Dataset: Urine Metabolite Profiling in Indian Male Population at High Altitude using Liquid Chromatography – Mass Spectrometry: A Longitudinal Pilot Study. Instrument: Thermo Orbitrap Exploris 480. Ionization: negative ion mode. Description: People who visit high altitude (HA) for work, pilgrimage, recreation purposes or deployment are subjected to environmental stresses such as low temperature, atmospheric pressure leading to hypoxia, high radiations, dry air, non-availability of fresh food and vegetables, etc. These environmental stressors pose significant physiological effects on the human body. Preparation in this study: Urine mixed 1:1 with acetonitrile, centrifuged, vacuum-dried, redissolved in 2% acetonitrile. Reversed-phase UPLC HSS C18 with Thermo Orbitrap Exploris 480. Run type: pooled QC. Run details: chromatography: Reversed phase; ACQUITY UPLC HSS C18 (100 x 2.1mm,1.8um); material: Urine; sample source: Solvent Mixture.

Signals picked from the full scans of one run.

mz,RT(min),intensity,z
263.095,5.97,3.3e6,-
224.092,5.97,3.0e6,-
701.181,5.97,2.3e6,-
155.071,5.97,2.0e6,-
402.121,5.97,1.9e6,-
319.139,5.97,1.8e6,-
754.254,5.97,1.8e6,-
243.032,5.99,8.1e6,1
243.123,5.99,7.3e6,-
372.184,5.99,6.9e6,-
369.081,5.99,4.6e6,-
469.079,5.99,2.9e6,-
376.142,5.99,2.7e6,-
355.138,5.99,2.6e6,-
209.081,5.99,1.9e6,-
177.055,5.99,1.7e6,-
313.176,5.99,1.7e6,-
305.105,6.01,1.1e7,-
213.076,6.01,9.4e6,-
429.175,6.01,9.0e6,-
307.139,6.01,7.2e6,-
687.166,6.01,3.9e6,1
453.139,6.01,3.6e6,-
261.133,6.01,2.8e6,-
429.139,6.01,2.2e6,-
277.118,6.01,2.1e6,-
727.243,6.01,2.0e6,-
169.086,6.01,2.0e6,-
780.269,6.01,1.8e6,-
552.170,6.01,1.6e6,-
388.142,6.01,1.6e6,-
189.076,6.02,1.3e7,-
252.087,6.02,1.0e7,-
682.233,6.02,8.0e6,-
403.196,6.02,7.6e6,1
311.076,6.02,7.5e6,-
333.154,6.02,5.3e6,-
208.097,6.02,5.1e6,-
347.170,6.02,4.7e6,1
298.074,6.02,4.1e6,-
455.154,6.02,3.6e6,1
710.191,6.02,3.1e6,-
421.170,6.02,2.9e6,-
293.015,6.02,2.9e6,-
487.217,6.02,2.6e6,-
412.106,6.02,2.5e6,-
696.248,6.02,2.4e6,-
696.212,6.02,2.2e6,-
740.238,6.02,2.1e6,-
311.112,6.02,2.0e6,-
240.123,6.02,2.0e6,-
626.116,6.02,1.8e6,-
431.154,6.02,1.7e6,-
131.035,6.02,1.6e6,-
540.207,6.04,9.7e6,-
531.124,6.04,9.0e6,-
257.048,6.04,8.9e6,1
327.155,6.04,8.6e6,-
183.066,6.04,8.6e6,-
405.175,6.04,8.4e6,-
229.017,6.04,7.1e6,-
172.097,6.04,7.0e6,-
459.186,6.04,5.6e6,1
427.159,6.04,4.0e6,-
319.048,6.04,4.0e6,-
457.170,6.04,3.6e6,-
254.102,6.04,3.5e6,-
373.149,6.04,2.9e6,-
443.154,6.04,2.6e6,-
381.131,6.04,2.3e6,-
691.316,6.04,2.2e6,-
228.980,6.04,2.2e6,-
391.196,6.04,1.7e6,-
708.176,6.04,1.6e6,-
202.054,6.06,8.1e6,-
355.102,6.06,6.2e6,-
372.100,6.06,5.2e6,-
327.071,6.06,4.8e6,-
203.128,6.06,4.6e6,-
413.108,6.06,3.6e6,-
354.886,6.06,2.9e6,-
356.883,6.06,2.6e6,-
356.043,6.06,2.5e6,-
306.101,6.06,2.3e6,-
188.006,6.07,9.3e6,-
333.118,6.07,5.9e6,-
247.118,6.07,5.7e6,-
533.168,6.07,5.0e6,1
125.061,6.07,3.7e6,-
378.165,6.07,3.1e6,-
362.116,6.07,2.6e6,-
255.086,6.07,2.1e6,-
566.179,6.09,3.8e6,-
615.173,6.09,3.7e6,-
557.131,6.09,2.7e6,-
645.184,6.09,2.3e6,-
218.996,6.09,1.8e6,-
549.126,6.11,8.8e6,1
631.204,6.11,7.4e6,-
587.178,6.11,7.2e6,-
226.388,6.11,5.0e6,-
537.163,6.11,4.4e6,-
339.071,6.11,4.1e6,-
186.993,6.11,2.7e6,-
375.020,6.12,1.2e7,1
202.108,6.12,8.4e6,-
687.194,6.12,8.2e6,-
392.046,6.12,7.6e6,1
617.189,6.12,7.5e6,1
802.127,6.12,6.2e6,1
702.224,6.12,6.0e6,1
521.132,6.12,3.6e6,-
589.158,6.12,3.6e6,1
527.084,6.12,3.3e6,-
160.841,6.12,3.2e6,-
193.815,6.12,3.0e6,-
162.838,6.12,2.7e6,-
603.137,6.12,2.2e6,-
275.103,6.12,2.1e6,-
559.147,6.12,1.9e6,-
597.087,6.12,1.8e6,-
607.168,6.12,1.6e6,-
397.002,6.14,1.1e7,1
266.963,6.14,6.4e6,-
725.210,6.14,5.4e6,-
217.976,6.14,4.7e6,-
243.134,6.14,2.9e6,-
653.210,6.14,2.8e6,-
603.173,6.14,2.5e6,-
108.053,6.14,2.3e6,-
649.215,6.14,2.1e6,-
617.225,6.14,1.9e6,-
547.183,6.14,1.9e6,-
605.189,6.14,1.6e6,-
637.215,6.14,1.6e6,-
593.189,6.16,1.1e7,1
405.175,6.16,1.1e7,1
165.055,6.16,7.5e6,-
420.078,6.16,6.9e6,1
559.111,6.16,6.3e6,1
471.095,6.16,5.5e6,-
201.801,6.16,5.1e6,-
706.218,6.16,4.7e6,-
567.171,6.16,4.4e6,-
535.147,6.16,3.5e6,-
633.184,6.16,2.5e6,-
537.196,6.16,2.3e6,-
704.239,6.16,2.0e6,-
565.194,6.16,1.9e6,-
580.060,6.16,1.8e6,-
564.116,6.17,6.2e6,-
295.129,6.17,5.2e6,-
376.102,6.17,4.7e6,-
157.086,6.17,4.6e6,-
589.194,6.17,4.5e6,-
635.199,6.17,4.1e6,1
561.163,6.17,1.7e6,-
663.231,6.17,1.7e6,-
357.118,6.19,1.4e7,1
643.168,6.19,6.5e6,-
545.132,6.19,6.0e6,1
455.154,6.19,6.0e6,-
186.999,6.19,5.8e6,-
341.123,6.19,5.7e6,1
187.015,6.19,4.3e6,-
619.205,6.19,3.9e6,-
529.137,6.19,3.9e6,-
569.133,6.19,1.7e6,-
591.173,6.20,8.6e6,1
618.203,6.20,4.6e6,-
673.215,6.20,4.1e6,-
430.189,6.20,1.9e6,-
370.095,6.22,1.1e7,-
230.996,6.22,1.1e7,-
743.141,6.22,3.3e6,-
151.040,6.22,2.4e6,-
113.024,6.24,6.9e6,-
172.097,6.24,6.2e6,-
589.111,6.24,5.3e6,-
754.254,6.24,4.1e6,-
560.082,6.24,3.4e6,-
708.212,6.24,3.3e6,-
174.055,6.24,3.0e6,-
485.201,6.24,2.8e6,-
570.217,6.24,2.8e6,-
230.102,6.24,2.8e6,-
244.126,6.24,2.7e6,-
448.054,6.24,2.1e6,-
700.244,6.24,1.7e6,-
632.207,6.25,9.0e6,-
111.081,6.25,8.7e6,-
796.301,6.25,7.3e6,1
551.142,6.25,5.1e6,-
780.269,6.25,3.3e6,-
710.264,6.25,2.9e6,-
684.212,6.25,2.9e6,-
712.244,6.25,2.5e6,1
383.043,6.25,1.8e6,-
245.012,6.27,1.1e7,-
561.126,6.27,7.8e6,1
